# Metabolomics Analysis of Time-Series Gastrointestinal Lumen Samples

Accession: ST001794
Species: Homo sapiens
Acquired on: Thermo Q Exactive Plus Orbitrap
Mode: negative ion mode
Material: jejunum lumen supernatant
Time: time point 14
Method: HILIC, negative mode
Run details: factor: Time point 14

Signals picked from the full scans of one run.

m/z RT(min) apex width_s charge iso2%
253.8081 1.32 1.7e5 2 - -
436.6470 1.32 1.5e5 2 - -
341.9205 1.32 1.2e5 2 - -
183.0646 1.32 1.1e5 2 - -
224.8343 1.32 8.4e4 2 - -
252.0009 1.33 5.3e5 2 2 -
588.0021 1.33 5.1e5 2 1 -
399.1463 1.33 2.0e5 2 - -
285.0062 1.33 1.7e5 2 - -
385.1306 1.33 1.6e5 2 - -
440.6428 1.33 1.4e5 2 - -
309.0966 1.33 1.4e5 2 - -
311.0220 1.33 1.3e5 2 - -
559.9705 1.33 1.2e5 2 - -
275.0220 1.33 9.8e4 2 - -
328.1818 1.33 7.4e4 2 - -
209.0441 1.34 5.9e5 5 1 -
293.0654 1.34 3.8e5 2 1 -
368.0427 1.34 1.8e5 2 - -
94.0280 1.34 1.6e5 2 - -
270.2063 1.34 1.5e5 2 - -
245.8030 1.34 1.3e5 2 - -
359.0430 1.34 7.8e4 3 - -
297.0060 1.35 1.8e5 3 - -
218.9953 1.35 1.7e5 2 - -
170.9742 1.35 1.4e5 2 - -
103.7577 1.35 5.8e5 2 - -
224.0373 1.35 5.3e5 3 1 -
224.8021 1.35 4.4e5 2 - -
335.0754 1.35 2.9e5 3 - -
103.7600 1.35 2.9e5 3 - -
226.7998 1.35 2.7e5 2 - -
161.0232 1.35 2.0e5 2 - -
272.0223 1.35 1.7e5 3 - -
751.1159 1.35 1.6e5 2 - -
104.0086 1.35 1.0e5 2 - -
483.0194 1.35 9.3e4 3 - -
289.0011 1.35 8.4e4 3 - -
133.0278 1.35 7.7e4 2 - -
341.0319 1.35 7.7e4 2 - -
876.1294 1.35 7.4e4 2 - -
273.0063 1.36 9.8e4 3 - -
206.9954 1.37 4.2e5 2 - -
181.0126 1.37 2.3e5 4 1 40
235.0599 1.37 2.2e5 13 - -
159.1010 1.37 1.1e5 2 - -
81.2954 1.37 7.4e4 2 - -
367.0112 1.38 4.3e5 3 - -
331.0479 1.38 2.1e5 2 - -
171.0646 1.38 1.5e5 3 - -
229.1432 1.38 1.1e5 2 - -
261.0063 1.38 8.0e4 3 - -
233.0442 1.38 2.6e5 2 1 -
65.0129 1.38 2.6e5 5 - -
172.9897 1.38 1.8e5 2 - -
225.0115 1.38 1.5e5 2 - -
328.0060 1.38 1.5e5 2 2 -
128.9999 1.38 1.2e5 2 - -
108.0437 1.38 9.9e4 2 - -
299.9176 1.38 8.7e4 1 - -
166.0492 1.38 8.3e4 2 - -
349.0914 1.38 2.7e5 2 1 -
303.0167 1.38 2.7e5 2 - -
101.0227 1.38 1.5e5 4 - -
77.7914 1.38 1.2e5 3 - -
283.1093 1.38 8.4e4 1 - -
155.8640 1.38 7.4e4 9 - -
199.0597 1.39 2.4e5 4 - -
275.0220 1.39 1.8e5 2 - -
604.0416 1.39 1.7e5 3 1 -
417.0834 1.39 9.1e4 2 - -
132.8661 1.39 3.8e5 4 - -
212.0008 1.39 2.9e5 2 - -
577.0637 1.39 2.7e5 2 1 -
150.0543 1.39 2.0e5 2 - -
115.0383 1.39 2.0e5 2 - -
299.0217 1.39 1.1e5 3 - -
136.8899 1.39 9.0e4 9 - -
134.8929 1.40 2.8e5 7 - -
372.1103 1.40 1.2e5 2 - -
245.0006 1.40 9.9e4 4 - -
483.0191 1.40 9.2e4 4 - -
133.0278 1.40 8.8e4 3 - -
103.7578 1.41 4.1e5 3 - -
239.9959 1.41 3.5e5 2 1 -
183.0647 1.41 3.2e5 4 1 -
307.0810 1.41 2.5e5 3 1 -
103.7600 1.41 2.1e5 3 - -
161.0233 1.41 1.7e5 3 - -
751.1165 1.41 1.1e5 2 - -
319.0116 1.41 8.8e4 3 - -
104.0086 1.41 7.9e4 3 - -
215.1274 1.42 4.2e5 3 - -
218.9954 1.42 2.2e5 2 - -
189.0541 1.42 2.1e5 3 - -
295.0810 1.42 2.1e5 7 1 -
506.0407 1.42 2.0e5 3 1 -
409.0585 1.42 1.1e5 4 - -
489.0141 1.42 9.6e4 3 - -
283.1359 1.42 8.3e4 3 - -
237.0391 1.42 8.0e4 5 - -
876.1300 1.42 7.4e4 3 - -
275.9993 1.43 6.1e5 2 1 -
193.0491 1.43 3.1e5 3 1 -
270.9907 1.43 2.7e5 3 - -
101.9321 1.43 2.5e5 12 1 -
368.0793 1.43 2.2e5 2 - -
125.0591 1.43 1.7e5 3 - -
255.0499 1.43 1.1e5 9 - -
274.0017 1.43 1.0e5 2 - -
140.9844 1.43 8.3e4 7 - -
309.1518 1.43 7.7e4 4 - -
154.9969 1.44 4.8e5 2 - -
249.0756 1.44 4.4e5 2 1 -
369.1726 1.44 2.5e5 2 - -
131.0697 1.44 1.7e5 4 - -
111.0071 1.44 1.5e5 2 - -
447.0584 1.44 1.2e5 2 - -
243.9912 1.44 8.0e4 2 - -
205.0162 1.44 3.7e5 3 - -
137.0227 1.44 3.2e5 5 - -
253.0704 1.44 1.8e5 6 - -
152.9846 1.44 1.2e5 2 - -
151.0384 1.44 1.1e5 3 - -
200.0913 1.44 9.4e4 3 - -
314.0328 1.44 8.5e4 3 - -
157.0489 1.45 3.1e5 2 1 -
535.3077 1.45 8.4e4 3 - -
100.9592 1.46 3.2e5 2 - -
169.8324 1.46 2.8e5 17 - -
349.0914 1.46 2.7e5 3 - -
167.8351 1.46 2.2e5 17 - -
143.0332 1.46 2.1e5 2 - -
126.9512 1.46 1.2e5 1 - -
317.0322 1.46 1.1e5 3 - -
201.1117 1.47 4.5e5 2 - -
410.2280 1.47 2.2e5 2 - -
349.0220 1.47 2.0e5 3 1 -
269.0656 1.47 1.6e5 3 - -
153.8669 1.47 1.1e5 9 - -
301.0010 1.47 9.4e4 5 - -
273.0758 1.47 8.0e4 2 - -
179.0334 1.47 3.5e5 3 1 -
237.0755 1.47 3.0e5 3 1 -
167.0698 1.47 2.3e5 5 1 -
207.0648 1.47 1.4e5 3 - -
317.1128 1.47 1.3e5 3 - -
439.0678 1.47 1.2e5 3 - -
254.1022 1.47 1.1e5 2 - -
219.0648 1.47 9.0e4 4 - -
202.0165 1.48 2.7e5 3 - -
265.0706 1.48 1.2e5 8 - -
313.0010 1.48 1.2e5 2 - -
225.0756 1.48 8.7e4 7 - -
163.0384 1.49 4.1e5 2 - -
393.0634 1.49 2.1e5 2 - -
236.0061 1.49 1.8e5 2 - -
171.8299 1.49 1.3e5 18 - -
165.0177 1.50 2.5e5 2 - -
290.1021 1.50 1.8e5 3 - -
207.0286 1.50 1.7e5 3 - -
121.0278 1.50 8.8e4 6 - -
125.0954 1.50 8.7e4 2 - -
435.0584 1.50 6.1e5 2 1 -
506.0888 1.50 5.5e5 2 1 -
132.8661 1.50 4.5e5 14 - -
79.9558 1.50 2.7e5 2 - -
455.2455 1.50 1.9e5 2 - -
660.0676 1.50 1.7e5 2 - -
427.1777 1.50 1.7e5 2 - -
178.0492 1.50 1.7e5 2 - -
239.0545 1.50 1.6e5 4 - -
107.0357 1.50 1.6e5 2 - -
136.8614 1.50 1.4e5 15 - -
107.2617 1.50 1.1e5 3 - -
98.9375 1.50 1.0e5 22 - -
297.9992 1.50 9.6e4 2 - -
79.9542 1.50 8.3e4 2 - -
242.1023 1.50 8.2e4 2 - -
322.0379 1.50 8.1e4 3 - -
139.0053 1.51 4.0e5 2 - -
503.0305 1.51 3.4e5 2 - -
138.0544 1.51 3.0e5 2 - -
211.0598 1.51 2.6e5 3 - -
252.0087 1.51 2.0e5 2 - -
347.0427 1.51 1.9e5 2 - -
277.0704 1.51 1.8e5 8 - -
423.0739 1.51 1.6e5 2 - -
341.0323 1.51 1.5e5 2 - -
256.0816 1.51 9.8e4 2 - -
182.0444 1.51 9.5e4 2 - -
188.9848 1.51 9.0e4 2 - -
281.0654 1.51 8.4e4 3 - -
243.0859 1.51 7.6e4 3 - -
169.0490 1.51 5.4e5 5 1 -
112.9976 1.51 3.0e5 1 - -
185.0804 1.51 2.7e5 2 - -
499.3082 1.51 2.7e5 2 - -
173.0803 1.51 2.6e5 2 - -
240.0863 1.51 2.4e5 2 - -
